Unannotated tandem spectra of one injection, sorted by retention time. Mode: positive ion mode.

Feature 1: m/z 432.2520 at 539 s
DOMINANT, above 25% of base peak: 387.193	331.130	210.950	208.953	98.984
MINOR, below 5%: 322.917	320.920	209.957	133.086

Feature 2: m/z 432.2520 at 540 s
DOMINANT, above 25% of base peak: 387.144	322.969	321.953	320.871
INTERMEDIATE, 5-25%: 415.229	414.203	377.130	319.981	318.854	208.989
MINOR, below 5%: 396.169	388.195	245.076	211.015	209.989	99.021

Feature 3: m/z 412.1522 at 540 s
DOMINANT, above 25% of base peak: 351.135	209.096
INTERMEDIATE, 5-25%: 395.066	328.082	327.077	323.077	133.085	114.092
MINOR, below 5%: 383.805	310.256	210.257	199.132	174.956	158.913	151.120	98.076

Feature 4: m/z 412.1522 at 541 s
DOMINANT, above 25% of base peak: 351.094
INTERMEDIATE, 5-25%: 395.224	394.161
MINOR, below 5%: 370.124	351.918

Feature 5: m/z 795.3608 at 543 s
DOMINANT, above 25% of base peak: 780.896	777.960	777.343	768.671	751.587	697.455	693.603	601.431	526.158
INTERMEDIATE, 5-25%: 767.881	759.041	754.432	741.318	736.692	735.849	733.297	732.163	703.354	695.047	661.156	651.345	620.664	615.881	612.060	610.450	607.218	571.843	564.263	553.537	513.082	501.363	440.393	433.993	409.408	371.412	345.111

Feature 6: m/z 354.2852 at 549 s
DOMINANT, above 25% of base peak: 337.236	175.047	103.059

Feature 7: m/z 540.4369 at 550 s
DOMINANT, above 25% of base peak: 523.225	419.392	331.244	313.216
INTERMEDIATE, 5-25%: 531.559	522.250	495.203	437.411	295.279	277.233	201.037
MINOR, below 5%: 524.095	507.013	505.304	504.388	496.129	482.587	481.290	480.262	455.239	438.342	435.393	420.329	332.224	314.240	296.181	260.249	239.140	210.252

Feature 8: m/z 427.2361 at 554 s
DOMINANT, above 25% of base peak: 287.160	269.127
INTERMEDIATE, 5-25%: 410.292	409.331	408.347	128.995
MINOR, below 5%: 383.081	268.181	251.163	141.082	111.030

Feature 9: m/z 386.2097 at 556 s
DOMINANT, above 25% of base peak: 369.217	247.064
INTERMEDIATE, 5-25%: 368.165	341.944	339.279	338.177	325.135	104.954
MINOR, below 5%: 351.187	340.208	336.061	330.117	328.251	323.198	270.219	268.137	249.147	220.133	210.936	174.212	165.182	130.053

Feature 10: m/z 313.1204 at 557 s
DOMINANT, above 25% of base peak: 295.202	257.008	174.996
INTERMEDIATE, 5-25%: 283.132	253.118	239.098	227.037	204.985	201.130	193.111	183.148
MINOR, below 5%: 296.168	277.250	271.184	267.130	254.021	243.131	235.201	231.143	206.204	191.123	129.056	105.036

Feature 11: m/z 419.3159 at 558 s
DOMINANT, above 25% of base peak: 293.149	275.092	127.029
INTERMEDIATE, 5-25%: 410.749	402.234	401.219	375.169	148.913
MINOR, below 5%: 402.970	383.374	377.769	376.852	376.100	373.229	359.036	345.266	342.281	297.225	294.240	277.162	261.249	71.041

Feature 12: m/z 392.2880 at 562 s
DOMINANT, above 25% of base peak: 374.181	337.115	280.172	279.163	262.221	149.955	148.978
INTERMEDIATE, 5-25%: 375.332	360.197	351.060	349.007	347.942	332.036	328.986	314.196	307.037	290.123	261.309	239.284	219.173	167.093	114.055	113.103	71.074
MINOR, below 5%: 365.372	356.144	347.148	334.085	307.982	294.205	291.958	286.069	275.068	269.968	168.053	137.084

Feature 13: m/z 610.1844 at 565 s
DOMINANT, above 25% of base peak: 355.070	285.009	221.084
INTERMEDIATE, 5-25%: 418.995	415.036	400.984	344.976	299.061	281.051	239.095	149.045
MINOR, below 5%: 266.998	167.054

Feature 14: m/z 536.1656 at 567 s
DOMINANT, above 25% of base peak: 415.036	299.061	281.051	149.045
INTERMEDIATE, 5-25%: 468.162	412.101	411.096	359.028	344.976	341.017	223.063	221.084	167.055
MINOR, below 5%: 503.109	467.155	326.967	239.095	225.042	184.073	147.065

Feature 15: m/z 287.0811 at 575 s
DOMINANT, above 25% of base peak: 269.124	177.046
INTERMEDIATE, 5-25%: 270.127
MINOR, below 5%: 255.086	241.172	229.146	227.172	225.039	217.138	187.058	183.065

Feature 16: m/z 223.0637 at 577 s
DOMINANT, above 25% of base peak: 223.063	209.011	207.032	105.034
INTERMEDIATE, 5-25%: 205.101	145.065
MINOR, below 5%: 210.990	205.158	196.966	196.932	182.915	181.101	164.957	117.070

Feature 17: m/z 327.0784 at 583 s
DOMINANT, above 25% of base peak: 309.163	250.935	223.063	207.095	104.982
INTERMEDIATE, 5-25%: 281.142	266.989	253.201	249.186	205.113	175.027
MINOR, below 5%: 310.197	295.026	291.048	285.145	284.023	283.069	271.221	257.167	235.132	233.150	231.248	221.123	211.173	206.231	197.167	193.105	167.079	152.070	111.045	98.987

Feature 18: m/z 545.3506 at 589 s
DOMINANT, above 25% of base peak: 528.193	527.236	501.466	487.441	486.104	485.222
INTERMEDIATE, 5-25%: 537.172	536.496	534.133	533.320	531.309	529.200	514.599	510.168	508.978	504.907	504.284	503.152	490.123	489.145	482.871	471.150	469.087	461.199	459.791	447.170	440.327	415.856	401.304	381.337	371.205	351.192	331.240	289.039	261.034	205.022

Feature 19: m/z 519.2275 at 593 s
DOMINANT, above 25% of base peak: 501.161	463.233	461.246	451.188
INTERMEDIATE, 5-25%: 511.053	503.130	502.025	488.307	464.219	458.955	449.119	443.058	233.028
MINOR, below 5%: 477.354	475.141	473.714	459.881	449.911	431.206	407.136	397.294	369.223	356.661	247.205	176.086

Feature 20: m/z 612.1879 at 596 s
DOMINANT, above 25% of base peak: 357.067	356.071	355.069	285.009	221.084	133.086
INTERMEDIATE, 5-25%: 595.164	420.993	417.032	402.980	401.979	371.162	301.061	299.062	287.009	286.008	283.046	281.051	261.184	241.090	240.093	239.095	227.959	223.080	222.085	205.800	202.091	177.111	151.043	149.045	145.980	144.848

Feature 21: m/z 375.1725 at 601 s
DOMINANT, above 25% of base peak: 319.086
MINOR, below 5%: 357.193	263.067

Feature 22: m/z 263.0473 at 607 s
DOMINANT, above 25% of base peak: 245.271	105.081
INTERMEDIATE, 5-25%: 244.180	221.092	219.004	217.160	203.230	191.097	175.128	149.121
MINOR, below 5%: 248.209	246.109	231.209	221.940	219.944	201.191	189.054	187.170	185.004	171.200	168.874	157.187	151.173	147.091

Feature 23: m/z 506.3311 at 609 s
DOMINANT, above 25% of base peak: 489.327
INTERMEDIATE, 5-25%: 488.233
MINOR, below 5%: 461.309	450.245	448.076	446.371

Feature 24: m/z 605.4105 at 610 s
DOMINANT, above 25% of base peak: 547.363	546.404	265.279
INTERMEDIATE, 5-25%: 588.314	587.238	570.240	569.258	562.254	561.206	549.293	545.201	509.617	267.219
MINOR, below 5%: 596.720	558.099	543.244	542.089	533.313	528.760	526.781	519.977	514.917	507.188	503.461	499.342	371.068	321.280	308.996	303.228	293.336	209.184

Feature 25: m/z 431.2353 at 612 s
DOMINANT, above 25% of base peak: 375.172	319.109	208.953	98.984
INTERMEDIATE, 5-25%: 320.918	210.950
MINOR, below 5%: 318.923	263.047

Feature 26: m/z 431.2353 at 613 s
DOMINANT, above 25% of base peak: 375.184
INTERMEDIATE, 5-25%: 320.897	318.928
MINOR, below 5%: 321.864	208.898

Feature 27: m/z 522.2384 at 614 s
DOMINANT, above 25% of base peak: 505.281	504.537	449.182
INTERMEDIATE, 5-25%: 485.952	466.318	337.317
MINOR, below 5%: 513.763	507.184	506.276	462.083	437.111	393.064	392.305	383.151	315.271	310.367	298.162	252.078	220.090	184.040	125.014

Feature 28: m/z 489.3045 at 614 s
DOMINANT, above 25% of base peak: 377.178	376.175
INTERMEDIATE, 5-25%: 433.240	375.172	321.115	320.113
MINOR, below 5%: 432.236	319.108

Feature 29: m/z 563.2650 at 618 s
DOMINANT, above 25% of base peak: 546.416	545.382	507.240	488.337	416.128
INTERMEDIATE, 5-25%: 554.894	544.616	531.276	530.379	526.795	521.958	519.311	518.482	508.330	505.226	504.147	503.235	501.072	489.308	487.416	479.217	475.866	474.833	473.472	465.410	456.331	451.122	449.163	447.304	432.194	419.331	362.995	339.299	332.269	299.207	195.004

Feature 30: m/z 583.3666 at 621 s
DOMINANT, above 25% of base peak: 565.405	525.306
INTERMEDIATE, 5-25%: 574.855	547.289	543.304	527.271	520.243	509.354	482.272
MINOR, below 5%: 567.387	553.345	551.511	548.463	546.459	542.045	540.145	539.304	523.353	521.606	511.499	505.437	493.051	487.462	472.489	468.517	461.165	453.372	413.233	395.253	389.420	351.134	319.347	289.099	223.017	211.216	201.228

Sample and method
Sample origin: Homo sapiens
Acquired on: LTQ Orbitrap Velos
Study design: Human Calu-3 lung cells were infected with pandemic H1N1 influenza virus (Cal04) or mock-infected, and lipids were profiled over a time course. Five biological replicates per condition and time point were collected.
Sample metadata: treatment: mock infection; time: 7 h; extract: MPLEx chloroform/methanol, organic phase (lipids); method: lipidomics LC-MS/MS, positive mode, C18 column, LTQ Orbitrap Velos; strain: Calu-3; material: cultured lung cells, lipid extract
Study: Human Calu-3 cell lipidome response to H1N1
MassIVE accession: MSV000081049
